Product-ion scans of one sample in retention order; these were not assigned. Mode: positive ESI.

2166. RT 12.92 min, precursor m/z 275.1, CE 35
257.2:100 131.1:12 231.3:11 171.0:10 185.0:8 153.1:7 258.1:6 239.1:6 196.2:5 230.5:5

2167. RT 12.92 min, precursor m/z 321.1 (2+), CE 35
383.2:100 256.8:98 130.0:78 512.1:70 312.5:49 289.7:19 384.2:14 513.1:13 313.3:13 552.3:12

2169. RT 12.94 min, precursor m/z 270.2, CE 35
252.9:100 150.1:8 217.1:5

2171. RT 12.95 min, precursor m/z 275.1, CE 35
257.2:100 231.2:8 185.0:8 153.1:7 131.1:7 239.0:6 196.2:6 171.2:6 230.2:5 229.2:4

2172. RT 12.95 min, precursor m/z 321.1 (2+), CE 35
383.2:100 256.7:82 512.3:66 130.0:65 312.8:43 289.7:19 275.1:19 312.1:17 552.2:14 303.2:14

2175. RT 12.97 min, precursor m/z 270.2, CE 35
252.9:100 150.1:15 137.1:5 217.0:5

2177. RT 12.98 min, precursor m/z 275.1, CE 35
257.1:100 231.2:11 185.1:11 265.9:7 153.1:6 229.1:6 171.2:6 258.2:6 242.9:6 196.2:5

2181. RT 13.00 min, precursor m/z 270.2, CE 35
253.0:100 150.0:34 137.0:17 217.1:6 251.3:5

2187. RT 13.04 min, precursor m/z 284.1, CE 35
152.0:100

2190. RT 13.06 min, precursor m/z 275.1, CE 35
257.1:100 131.2:9 113.1:9 196.2:8 258.2:8 213.2:7 243.2:7 231.2:6 265.9:6 173.2:6

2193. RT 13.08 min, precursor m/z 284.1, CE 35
152.1:100 266.8:6

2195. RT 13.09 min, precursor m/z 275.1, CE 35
257.1:100 196.2:12 243.2:9 113.0:8 131.1:7 229.0:6 215.1:5 258.2:5 173.2:5 265.4:5

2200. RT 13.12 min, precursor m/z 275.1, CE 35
257.1:100 196.2:8 113.0:8 243.2:7 131.1:6 185.1:4 258.2:4

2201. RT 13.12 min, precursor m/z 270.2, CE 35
252.9:100

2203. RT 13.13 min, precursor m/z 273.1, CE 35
227.2:100 255.0:98 185.1:33 228.2:33 264.1:32 111.0:24 232.0:24 245.0:23 256.2:19 157.1:14

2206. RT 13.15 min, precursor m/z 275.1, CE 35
257.1:100 131.2:18 243.2:13 173.2:10 113.0:9 213.2:9 196.3:8 258.1:8 265.9:6 215.0:5

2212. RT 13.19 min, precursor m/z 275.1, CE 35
257.1:100 131.1:11 196.2:8 243.3:7 229.0:6 173.1:6 213.3:5 259.2:4 215.2:4

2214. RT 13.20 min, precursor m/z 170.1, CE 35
153.0:100 128.0:63 152.3:5

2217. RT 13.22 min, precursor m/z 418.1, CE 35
374.2:100 400.2:58 356.2:41 332.3:29 170.1:26 375.3:17 152.1:16 401.2:14 338.2:8 357.3:8

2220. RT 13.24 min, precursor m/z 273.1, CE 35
255.2:100 227.2:77 185.1:64 244.9:49 232.1:35 254.4:32 263.5:25 258.8:25 140.1:23 256.2:21

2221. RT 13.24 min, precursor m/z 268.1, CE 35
250.8:100 233.1:49 224.1:19 89.1:18 232.4:15 136.1:12 249.5:8 197.1:8 124.1:7 227.1:5

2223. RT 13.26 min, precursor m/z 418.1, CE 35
374.3:100 400.2:51 356.3:43 332.3:29 170.1:25 152.1:17 375.3:15 401.2:14 357.3:8 338.2:7

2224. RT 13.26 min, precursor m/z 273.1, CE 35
255.2:100 227.2:86 185.1:79 140.0:58 232.1:43 256.1:42 264.4:41 228.3:37 254.4:35 263.4:35

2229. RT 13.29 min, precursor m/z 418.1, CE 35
374.2:100 400.2:59 356.3:46 332.2:30 170.1:27 152.2:18 375.2:17 401.2:12 338.2:8 134.1:8

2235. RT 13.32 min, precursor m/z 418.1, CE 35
374.2:100 400.2:57 356.2:41 332.2:27 170.1:24 152.1:16 375.2:16 401.2:9 338.2:8 357.2:8

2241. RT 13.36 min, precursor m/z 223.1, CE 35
203.2:100 177.2:26 204.1:10

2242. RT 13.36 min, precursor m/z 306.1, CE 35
144.0:100

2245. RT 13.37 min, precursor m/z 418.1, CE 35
374.3:100 400.2:59 356.2:43 332.2:29 170.1:23 152.2:13 338.2:8 134.0:5

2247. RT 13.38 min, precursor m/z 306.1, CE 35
144.0:100 145.0:8

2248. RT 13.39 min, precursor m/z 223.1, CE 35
203.1:100 177.1:38

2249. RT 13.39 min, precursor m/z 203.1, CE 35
157.1:100

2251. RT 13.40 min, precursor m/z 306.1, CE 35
145.0:100 144.1:79 164.1:10

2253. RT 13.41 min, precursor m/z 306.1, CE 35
144.1:100 145.1:7

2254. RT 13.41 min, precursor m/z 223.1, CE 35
203.1:100 177.1:38

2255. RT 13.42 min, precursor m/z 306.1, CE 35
145.0:100 144.1:88 164.1:9

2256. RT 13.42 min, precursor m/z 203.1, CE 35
157.1:100

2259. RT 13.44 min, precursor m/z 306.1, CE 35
144.1:100 145.1:7

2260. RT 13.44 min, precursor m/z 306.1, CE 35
145.1:100 144.1:94 164.2:10

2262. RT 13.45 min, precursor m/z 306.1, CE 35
146.1:100 144.0:66 145.1:15

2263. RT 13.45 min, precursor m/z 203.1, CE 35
157.1:100 185.1:4

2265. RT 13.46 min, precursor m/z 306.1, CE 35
144.0:100 145.1:6

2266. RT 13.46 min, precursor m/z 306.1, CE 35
144.0:100 145.0:100 164.1:11

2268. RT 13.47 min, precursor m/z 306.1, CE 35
146.1:100 144.1:67 145.1:12

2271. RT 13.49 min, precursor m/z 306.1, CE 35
144.0:100 145.1:6

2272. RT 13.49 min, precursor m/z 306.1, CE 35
144.1:100 145.0:91 164.1:11

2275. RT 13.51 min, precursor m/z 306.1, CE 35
146.1:100 144.0:62 145.1:13

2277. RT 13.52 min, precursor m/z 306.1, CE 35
144.0:100 145.0:7

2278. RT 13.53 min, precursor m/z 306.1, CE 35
145.1:100 144.1:96 164.1:12

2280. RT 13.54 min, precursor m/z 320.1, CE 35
302.1:100 217.1:73 274.1:33 171.2:33 199.0:29 205.1:18 235.1:8 120.1:5

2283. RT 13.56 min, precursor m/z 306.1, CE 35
144.0:100 145.1:7

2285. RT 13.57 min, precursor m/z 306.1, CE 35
144.1:100 145.1:91 289.1:12 261.2:11 164.1:10

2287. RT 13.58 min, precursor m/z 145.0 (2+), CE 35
124.0:100 133.0:100 127.0:94 99.0:28 97.1:20 104.0:18 85.0:17 141.8:15 121.7:14 153.3:13

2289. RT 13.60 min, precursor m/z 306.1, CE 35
144.0:100 145.1:7

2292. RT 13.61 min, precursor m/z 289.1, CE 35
271.2:100 270.3:78 171.1:31 272.1:18 243.1:16 203.1:13 247.9:10 260.8:10 273.2:8 247.1:8

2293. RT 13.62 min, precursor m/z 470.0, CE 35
308.0:100 451.7:6 452.3:6

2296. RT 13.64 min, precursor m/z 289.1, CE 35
271.2:100 270.5:96 171.1:27 185.1:23 243.1:16 203.0:16 244.8:13 127.1:12 257.1:12 280.2:12

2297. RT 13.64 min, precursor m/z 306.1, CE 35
144.1:100

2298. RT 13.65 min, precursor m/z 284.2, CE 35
267.0:100 266.3:88 197.1:31 159.2:27 179.1:21 239.2:20 256.3:20 255.2:19 249.0:19 177.0:18

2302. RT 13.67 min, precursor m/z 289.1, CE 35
271.2:100 270.3:49 171.2:16 258.9:15 185.0:14 280.7:10 229.0:9 167.2:9 245.2:8 279.7:7

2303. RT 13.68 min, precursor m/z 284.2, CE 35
267.0:100 266.2:67 197.1:40 179.1:34 159.1:27 233.1:21 177.0:19 238.2:18 242.4:18 248.7:18

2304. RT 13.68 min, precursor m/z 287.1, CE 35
185.2:100 278.3:87 153.1:71 277.4:67 269.3:64 203.1:60 155.0:50 234.3:46 270.2:45 226.2:38

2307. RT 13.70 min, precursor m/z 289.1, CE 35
270.3:100 271.2:58 171.3:15 272.3:15 201.2:12 185.2:12 258.0:12 243.0:11 280.0:10 242.2:8

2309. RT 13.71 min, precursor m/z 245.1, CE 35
214.7:100 227.2:61 215.3:58 228.3:54 213.4:32 194.1:25 199.2:22 193.4:20 185.1:18 175.1:17

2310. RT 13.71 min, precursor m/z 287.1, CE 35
153.1:100 185.0:49 155.1:41 269.2:32 203.1:26 268.6:17 270.3:16 259.1:14 277.7:14 227.0:13

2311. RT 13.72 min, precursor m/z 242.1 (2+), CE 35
212.1:100 191.1:31 203.1:6 221.2:5

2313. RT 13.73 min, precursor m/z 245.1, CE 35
214.3:100 213.4:64 192.8:61 227.1:44 228.2:20 215.1:15 226.2:12 221.7:12 203.0:12 194.4:12

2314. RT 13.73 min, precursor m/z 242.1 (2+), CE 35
212.1:100 191.1:32 203.1:6 221.1:5 182.0:4

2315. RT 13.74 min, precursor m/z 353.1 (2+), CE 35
242.3:100

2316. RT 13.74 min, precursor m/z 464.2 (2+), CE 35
353.2:100 242.1:7 446.2:4

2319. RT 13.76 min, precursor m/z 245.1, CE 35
214.2:100 213.5:84 192.4:41 227.1:32 193.3:28 215.2:26 226.1:16 223.0:12 228.0:10 235.7:10

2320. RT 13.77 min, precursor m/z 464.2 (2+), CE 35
353.1:100 242.2:6 446.2:5

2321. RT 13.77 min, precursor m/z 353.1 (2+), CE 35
242.3:100

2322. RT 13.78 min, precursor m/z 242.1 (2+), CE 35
212.1:100 191.1:33 203.2:6 221.1:5

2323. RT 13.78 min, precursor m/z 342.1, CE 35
180.1:100

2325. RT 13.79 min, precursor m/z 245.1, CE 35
214.2:100 213.5:66 227.0:27 193.2:25 192.5:23 228.1:18 222.8:16 225.8:14 215.1:11 198.0:11

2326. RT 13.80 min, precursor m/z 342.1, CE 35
180.1:100

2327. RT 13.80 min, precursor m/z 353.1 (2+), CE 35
242.2:100

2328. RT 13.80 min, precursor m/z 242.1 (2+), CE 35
212.1:100 191.1:33 203.2:7 221.2:5

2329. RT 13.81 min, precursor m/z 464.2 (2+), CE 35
353.1:100 446.2:33 263.3:13 171.3:8 242.2:8

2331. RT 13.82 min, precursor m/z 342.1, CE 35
180.1:100 181.1:4

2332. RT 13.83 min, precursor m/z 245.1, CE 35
214.5:100 227.2:98 215.1:88 228.2:57 199.1:55 185.1:27 193.5:20 223.4:19 225.2:17 194.3:16

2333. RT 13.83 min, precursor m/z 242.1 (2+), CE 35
212.1:100 191.1:32 203.1:6 221.0:5 182.0:5

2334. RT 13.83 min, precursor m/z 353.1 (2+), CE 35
242.1:100 329.0:9 311.2:8

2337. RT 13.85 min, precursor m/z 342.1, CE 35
180.1:100 181.2:5

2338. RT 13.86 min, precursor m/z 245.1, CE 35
227.2:100 228.2:57 193.8:30 199.1:28 214.4:23 185.2:21 215.2:18 217.2:18 225.0:15 226.5:15

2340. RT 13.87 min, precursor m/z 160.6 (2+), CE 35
143.0:100 142.1:20 139.6:16 140.2:9 116.0:7 115.0:7 118.9:7 133.0:7 151.1:6 148.3:6

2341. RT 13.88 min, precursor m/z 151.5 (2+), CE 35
130.6:100 139.3:45 140.0:17 110.1:10 160.3:10 219.0:10 133.0:6 89.0:5 121.5:5

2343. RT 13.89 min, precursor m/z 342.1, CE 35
180.2:100

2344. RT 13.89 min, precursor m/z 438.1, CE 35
306.2:100 144.1:10

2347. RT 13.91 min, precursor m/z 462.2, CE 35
444.2:100 261.1:40 341.1:30 323.1:29 136.2:6 445.2:4 304.3:4 184.1:4

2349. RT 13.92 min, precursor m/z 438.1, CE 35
306.1:100 307.1:13 144.1:11

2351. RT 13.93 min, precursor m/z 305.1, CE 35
143.1:100 184.9:19 287.1:17 277.2:9 296.1:6 259.2:6

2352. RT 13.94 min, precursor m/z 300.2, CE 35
138.1:100 121.1:69 282.1:51 246.2:33 282.9:30 162.1:16 120.1:13 264.1:9 204.1:8 180.2:5

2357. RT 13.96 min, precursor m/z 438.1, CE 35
306.2:100 144.0:10

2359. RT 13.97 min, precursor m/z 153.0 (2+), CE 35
136.0:100 135.0:16 110.0:10 109.1:5 112.0:4

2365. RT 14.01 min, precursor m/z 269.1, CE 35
153.0:100 251.2:27 233.1:8 252.2:8 260.0:5 140.1:5

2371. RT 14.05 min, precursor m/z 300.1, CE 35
138.0:100 282.1:44 246.2:33 162.2:15 120.1:11 264.1:9 204.2:7 121.1:7 283.2:5 254.1:4

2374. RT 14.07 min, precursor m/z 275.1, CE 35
257.1:100 196.1:51 255.2:25 258.2:25 185.1:22 197.1:21 229.2:18 266.1:17 234.0:16 215.0:15

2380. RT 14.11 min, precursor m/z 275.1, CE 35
257.2:100 196.2:42 256.5:38 229.0:33 197.2:28 258.3:28 254.8:28 259.3:21 247.2:21 185.2:19

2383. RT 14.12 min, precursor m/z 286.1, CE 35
140.0:100 268.1:76 129.1:25 112.1:21 147.1:17 269.2:16 240.1:12 197.1:6 157.1:4 244.6:4

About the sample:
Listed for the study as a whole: Medicago truncatula, blank sample
MS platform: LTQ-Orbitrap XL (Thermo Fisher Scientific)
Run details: tissue: shoot; treatment: 18O-labeled; organism: Medicago truncatula; cultivar: Jemalong A17
Study: Medicago truncatula shoot metabolite analysis using stable isotopes
